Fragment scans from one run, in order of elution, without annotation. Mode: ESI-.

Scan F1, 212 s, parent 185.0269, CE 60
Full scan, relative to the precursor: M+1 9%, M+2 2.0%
n	m/z	height
1	79.9559	100
2	121.0645	10

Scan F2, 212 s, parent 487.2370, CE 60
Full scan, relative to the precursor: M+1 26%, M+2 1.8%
n	m/z	height
1	79.9558	13
2	80.9638	100

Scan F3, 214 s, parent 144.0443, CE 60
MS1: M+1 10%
n	m/z	height
1	116.0492	63
2	117.0527	2
3	144.0443	100

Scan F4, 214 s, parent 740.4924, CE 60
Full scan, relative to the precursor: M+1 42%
n	m/z	height
1	61.9869	100

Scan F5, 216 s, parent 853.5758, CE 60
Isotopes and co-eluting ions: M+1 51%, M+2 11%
n	m/z	height
1	61.9869	100

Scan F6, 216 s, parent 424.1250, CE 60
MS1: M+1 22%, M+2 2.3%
n	m/z	height
1	61.9869	100
2	79.9559	9
3	80.9637	20

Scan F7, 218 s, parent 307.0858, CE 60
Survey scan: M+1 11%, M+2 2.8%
n	m/z	height
1	59.0124	4
2	66.0996	3
3	79.9559	80
4	80.9637	100
5	96.9586	7

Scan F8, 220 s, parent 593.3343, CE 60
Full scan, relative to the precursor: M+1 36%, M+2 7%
n	m/z	height
1	59.0124	100
2	61.9868	10
3	79.9558	28
4	94.0646	32
5	96.0805	21
6	106.0649	12
7	120.0803	59
8	122.0961	10
9	124.0753	43
10	134.0961	22
11	215.2522	6
12	585.7760	7

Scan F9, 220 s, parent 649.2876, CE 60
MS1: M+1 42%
n	m/z	height
1	50.0550	42
2	61.9868	76
3	79.9558	62
4	80.9638	61
5	81.9833	49
6	122.0598	79
7	144.0447	100
8	150.9443	57
9	165.0480	56
10	382.3107	61
11	521.1914	72
12	621.6955	68

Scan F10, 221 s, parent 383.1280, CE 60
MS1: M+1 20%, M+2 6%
n	m/z	height
1	61.9868	8
2	76.0767	4
3	79.9559	50
4	80.0302	5
5	80.9637	100
6	94.0283	5
7	99.9243	6
8	109.0518	9
9	111.0654	3
10	118.0648	4
11	124.0754	6
12	134.0961	4
13	290.9967	4
14	328.7640	4

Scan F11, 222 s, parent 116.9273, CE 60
n	m/z	height
1	99.9243	100
2	100.9244	10
3	116.9271	15

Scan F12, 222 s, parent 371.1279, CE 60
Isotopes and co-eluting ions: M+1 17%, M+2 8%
n	m/z	height
1	59.0123	6
2	79.9559	100
3	80.9638	21

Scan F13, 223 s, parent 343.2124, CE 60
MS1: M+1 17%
n	m/z	height
1	57.0330	42
2	61.9868	66
3	79.9557	96
4	80.9635	100
5	97.0280	44
6	123.9415	48
7	176.0512	60
8	192.1560	47
9	200.8210	52

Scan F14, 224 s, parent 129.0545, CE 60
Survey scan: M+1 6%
n	m/z	height
1	53.7118	36
2	61.9868	56
3	84.9425	42
4	92.3414	100

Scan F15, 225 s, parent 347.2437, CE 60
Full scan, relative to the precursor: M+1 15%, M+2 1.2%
n	m/z	height
1	57.0331	21
2	59.0123	70
3	61.9868	87
4	79.9558	100
5	80.9636	32
6	81.0324	16
7	93.0331	33
8	95.9509	19
9	96.9588	56
10	108.0201	18
11	109.0279	20
12	121.0278	25
13	122.0361	24
14	135.0437	33
15	173.1975	18

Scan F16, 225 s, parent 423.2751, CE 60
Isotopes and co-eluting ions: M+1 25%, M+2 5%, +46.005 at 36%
n	m/z	height
1	57.0332	5
2	59.0124	6
3	61.9869	100
4	79.9557	28
5	80.9638	80
6	96.9585	10
7	114.9650	5
8	209.8101	5

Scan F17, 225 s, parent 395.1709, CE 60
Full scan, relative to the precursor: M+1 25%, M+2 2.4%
n	m/z	height
1	61.9867	67
2	79.9558	100
3	80.9636	61
4	148.8917	47
5	196.9502	46
6	212.2047	53
7	217.9508	46
8	227.1460	66

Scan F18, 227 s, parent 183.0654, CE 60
n	m/z	height
1	92.3429	100
2	96.3969	63

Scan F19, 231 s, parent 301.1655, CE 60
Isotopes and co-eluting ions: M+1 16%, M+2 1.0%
n	m/z	height
1	55.0174	12
2	73.0279	19
3	79.9558	82
4	80.9634	20
5	95.0489	100
6	96.9584	14
7	97.0644	98
8	119.0492	21
9	249.2043	18
10	254.1155	15

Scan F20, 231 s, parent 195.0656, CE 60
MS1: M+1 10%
n	m/z	height
1	61.9869	99
2	91.0537	15
3	93.0330	12
4	103.9188	45
5	108.0201	4
6	135.0438	100
7	136.0523	17

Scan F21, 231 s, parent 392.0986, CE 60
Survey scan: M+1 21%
n	m/z	height
1	59.0123	11
2	61.9869	100
3	79.9559	16
4	80.9637	48
5	96.9586	5
6	123.0074	4
7	123.0440	7
8	150.0308	13
9	151.0382	4
10	165.0545	5

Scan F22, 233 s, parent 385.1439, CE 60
n	m/z	height
1	59.0121	5
2	60.9320	4
3	61.9867	21
4	79.9558	28
5	80.9638	100
6	96.9588	23
7	134.0959	8
8	155.9142	5
9	224.0482	11
10	252.0444	6

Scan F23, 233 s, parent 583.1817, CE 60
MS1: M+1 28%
n	m/z	height
1	50.0443	7
2	57.0528	7
3	61.9868	100
4	79.9094	7
5	79.9556	19
6	80.9636	10
7	96.9585	48
8	98.0471	8
9	135.0441	14
10	265.7376	8
11	318.3480	10
12	424.1013	9
13	432.1886	10

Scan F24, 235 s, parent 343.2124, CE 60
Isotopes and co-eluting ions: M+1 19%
n	m/z	height
1	57.0329	41
2	79.9558	100
3	80.9637	48
4	84.9746	18
5	212.1477	24
6	281.1420	21

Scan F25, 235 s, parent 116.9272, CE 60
n	m/z	height
1	92.3421	5
2	99.9244	100
3	100.9245	10
4	116.9273	16

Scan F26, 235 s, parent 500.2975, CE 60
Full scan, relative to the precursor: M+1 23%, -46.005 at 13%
n	m/z	height
1	61.9869	100
2	79.9560	5
3	96.9584	4

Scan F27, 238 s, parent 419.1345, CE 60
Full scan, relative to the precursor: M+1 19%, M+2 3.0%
n	m/z	height
1	59.0124	29
2	61.9869	17
3	79.9558	47
4	80.9634	17
5	93.0332	20
6	95.0122	11
7	96.9585	64
8	108.0205	20
9	109.0279	48
10	111.0798	12
11	114.1166	13
12	121.0283	100
13	123.0075	20
14	135.0439	16
15	149.0231	62
16	162.0311	26
17	162.2033	11
18	224.7725	12

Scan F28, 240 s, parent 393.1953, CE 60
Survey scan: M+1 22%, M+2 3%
n	m/z	height
1	79.9559	100
2	80.9638	7

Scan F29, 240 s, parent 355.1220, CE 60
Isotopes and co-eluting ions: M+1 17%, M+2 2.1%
n	m/z	height
1	79.9559	100
2	80.9637	4

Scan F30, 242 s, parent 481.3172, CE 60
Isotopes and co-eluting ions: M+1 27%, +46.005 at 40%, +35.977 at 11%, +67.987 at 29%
n	m/z	height
1	61.9869	100
2	73.0273	8
3	78.9574	8
4	79.9558	35
5	80.9636	7
6	96.9591	9
7	249.1678	8
8	314.7999	7

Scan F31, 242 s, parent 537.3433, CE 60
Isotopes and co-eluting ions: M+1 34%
n	m/z	height
1	61.9868	100
2	80.9636	48
3	96.9586	37
4	115.1474	23
5	310.3867	23

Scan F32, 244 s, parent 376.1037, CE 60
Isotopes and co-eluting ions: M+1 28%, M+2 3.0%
n	m/z	height
1	59.0122	4
2	61.9869	100
3	79.9559	8
4	95.0123	4
5	123.0073	8

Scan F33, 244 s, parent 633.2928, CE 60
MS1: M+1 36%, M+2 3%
n	m/z	height
1	50.0053	11
2	57.0441	11
3	61.9869	100
4	79.9561	18
5	141.9013	13
6	154.8270	13
7	220.7938	15
8	502.4063	18
9	521.2093	17
10	554.0059	15

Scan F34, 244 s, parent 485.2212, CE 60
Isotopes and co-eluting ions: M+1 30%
n	m/z	height
1	61.9869	21
2	79.9559	100
3	80.9636	20
4	96.9586	17

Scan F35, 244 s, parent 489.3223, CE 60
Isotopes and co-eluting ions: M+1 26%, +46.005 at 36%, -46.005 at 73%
n	m/z	height
1	61.9868	100
2	79.9558	71
3	96.9586	36
4	132.0435	22
5	248.1989	18
6	481.4005	22

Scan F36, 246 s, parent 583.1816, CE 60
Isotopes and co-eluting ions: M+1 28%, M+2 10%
n	m/z	height
1	59.0122	14
2	61.9868	100
3	79.9559	10
4	80.9637	10
5	96.9586	45
6	121.0276	18
7	135.0442	11
8	251.0710	9
9	303.8983	7

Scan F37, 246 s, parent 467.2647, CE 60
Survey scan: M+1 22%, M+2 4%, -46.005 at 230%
n	m/z	height
1	61.9868	100
2	79.9557	58
3	80.9638	52
4	108.9365	23
5	223.7392	25
6	237.9869	30
7	249.8570	27

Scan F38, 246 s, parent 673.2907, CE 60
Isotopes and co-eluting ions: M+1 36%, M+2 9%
n	m/z	height
1	61.9869	8
2	79.9558	49
3	80.9637	100
4	93.9717	5
5	186.2031	4
6	403.9366	4
7	404.7456	5
8	451.1469	4
9	521.2202	4

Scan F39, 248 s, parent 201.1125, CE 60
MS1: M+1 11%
n	m/z	height
1	57.4216	10
2	61.9869	100
3	63.8626	9
4	63.9913	8
5	74.7144	9
6	78.2699	11
7	92.3440	16
8	94.8543	8
9	145.1971	11
10	149.2262	9

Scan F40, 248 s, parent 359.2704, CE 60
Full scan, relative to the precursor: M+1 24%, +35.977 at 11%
n	m/z	height
1	53.0358	34
2	61.9867	37
3	79.9557	82
4	93.0329	78
5	95.0488	100
6	124.8648	37
7	187.1339	38
8	252.9373	39

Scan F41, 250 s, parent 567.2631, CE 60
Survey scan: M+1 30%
n	m/z	height
1	61.0617	4
2	61.9868	19
3	64.0810	4
4	70.9483	3
5	78.9038	4
6	79.9559	58
7	80.9636	7
8	93.0680	4
9	95.9507	26
10	96.9587	100
11	170.8167	4
12	259.8630	4
13	368.1337	4
14	492.5648	5

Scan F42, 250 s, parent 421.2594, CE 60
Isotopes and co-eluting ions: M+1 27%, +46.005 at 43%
n	m/z	height
1	59.0122	68
2	61.9868	76
3	79.9561	73
4	80.9636	100
5	105.8570	46
6	421.2593	64

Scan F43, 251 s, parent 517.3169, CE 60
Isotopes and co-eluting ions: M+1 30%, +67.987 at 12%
n	m/z	height
1	57.0330	26
2	61.9869	100
3	79.9556	20
4	80.9639	20
5	96.9588	82
6	330.7590	22
7	366.6711	21
8	366.9058	22

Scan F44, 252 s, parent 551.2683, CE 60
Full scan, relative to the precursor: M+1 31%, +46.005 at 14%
n	m/z	height
1	53.0008	4
2	54.9644	5
3	61.9869	13
4	79.9559	100
5	80.9635	13
6	86.9455	5
7	87.0679	5
8	95.9505	8
9	96.9586	87
10	151.0059	9
11	277.2263	6
12	320.1576	5
13	423.0688	7
14	425.4212	6

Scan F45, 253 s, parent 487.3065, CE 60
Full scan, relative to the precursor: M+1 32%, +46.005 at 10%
n	m/z	height
1	61.9869	92
2	67.9953	10
3	79.9195	12
4	79.9557	22
5	80.0662	11
6	95.9293	11
7	96.9586	100
8	104.8967	10
9	116.9856	11
10	119.8374	11
11	200.0239	12
12	405.9493	19
13	473.0324	11
14	487.3046	16

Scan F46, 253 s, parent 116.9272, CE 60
n	m/z	height
1	99.9244	100
2	100.9246	8
3	116.9274	16

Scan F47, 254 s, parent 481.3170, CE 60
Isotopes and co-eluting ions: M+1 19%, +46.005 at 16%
n	m/z	height
1	61.9868	100
2	79.9558	33
3	96.9587	28
4	100.0047	17
5	173.9072	17
6	315.1558	17
7	347.0562	17

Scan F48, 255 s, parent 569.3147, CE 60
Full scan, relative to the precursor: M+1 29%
n	m/z	height
1	61.9869	21
2	79.9558	28
3	80.9637	4
4	95.9508	24
5	96.9587	100
6	200.8104	3

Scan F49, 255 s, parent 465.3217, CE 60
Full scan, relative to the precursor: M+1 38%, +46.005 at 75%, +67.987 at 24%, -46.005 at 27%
n	m/z	height
1	61.9868	100
2	79.9560	52
3	80.9635	17
4	96.9586	49
5	114.9104	11

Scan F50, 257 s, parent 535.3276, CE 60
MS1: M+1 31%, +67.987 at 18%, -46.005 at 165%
n	m/z	height
1	61.9868	100
2	75.1062	32
3	96.9590	37
4	365.2635	43
5	520.9788	48

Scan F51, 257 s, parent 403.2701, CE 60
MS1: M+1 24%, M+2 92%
n	m/z	height
1	59.0123	96
2	79.8885	21
3	79.9555	35
4	84.1163	19
5	96.9587	100
6	100.1382	23
7	116.9880	20
8	276.1214	22

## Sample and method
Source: Rattus norvegicus
MS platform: Thermo Q Exactive Orbitrap
Preparation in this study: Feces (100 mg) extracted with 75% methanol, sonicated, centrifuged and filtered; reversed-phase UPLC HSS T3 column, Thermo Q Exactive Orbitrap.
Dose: 0.07875 g/kg body weight
Treatment: Rhododendron molle extract
Material: feces
Health: CCl4-induced liver fibrosis
Time: 2 weeks
Title: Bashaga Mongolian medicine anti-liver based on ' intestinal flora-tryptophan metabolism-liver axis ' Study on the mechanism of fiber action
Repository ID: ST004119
